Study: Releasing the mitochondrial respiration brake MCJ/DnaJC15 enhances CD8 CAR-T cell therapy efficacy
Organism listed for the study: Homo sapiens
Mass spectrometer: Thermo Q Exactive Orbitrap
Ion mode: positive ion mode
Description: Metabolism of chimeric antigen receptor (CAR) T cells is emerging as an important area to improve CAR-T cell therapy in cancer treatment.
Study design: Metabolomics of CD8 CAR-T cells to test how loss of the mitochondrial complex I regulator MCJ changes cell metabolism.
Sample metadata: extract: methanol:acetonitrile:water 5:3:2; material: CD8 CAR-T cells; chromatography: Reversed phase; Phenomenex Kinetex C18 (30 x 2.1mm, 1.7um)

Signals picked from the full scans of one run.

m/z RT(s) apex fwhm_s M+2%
522.987 11 2.7e6 2 -
258.110 11 2.3e6 2 -
354.169 11 1.4e6 2 -
244.896 11 1.3e6 2 -
501.005 11 1.2e6 1 -
404.847 11 1.1e6 2 -
642.946 11 1.1e6 1 -
382.036 11 1.0e6 2 -
478.194 11 9.7e5 2 -
502.824 11 9.3e5 1 -
323.011 11 7.6e5 2 -
620.964 11 6.7e5 1 -
385.175 11 5.9e5 2 -
622.783 11 4.1e5 1 -
501.994 11 3.7e5 1 -
641.127 11 3.4e5 1 -
99.091 11 2.9e5 1 -
284.164 12 2.2e6 2 3
381.046 12 9.3e5 2 -
312.195 12 7.5e5 2 -
412.984 12 5.8e5 2 -
198.097 12 5.2e5 2 -
467.217 12 4.7e5 1 -
392.821 12 4.1e5 2 -
293.025 12 3.8e5 2 -
237.091 12 3.6e5 2 -
360.883 12 3.6e5 1 -
359.065 12 3.1e5 1 -
479.023 12 2.9e5 1 -
180.087 12 2.6e5 2 -
255.100 12 2.6e5 2 -
131.118 12 2.3e5 31 -
313.889 12 2.2e5 3 -
229.118 12 9.6e5 2 -
265.112 12 8.1e5 5 -
240.925 12 6.1e5 2 -
272.862 12 3.4e5 4 -
391.002 12 2.7e5 2 -
120.966 12 2.6e5 4 -
338.902 12 2.4e5 1 -
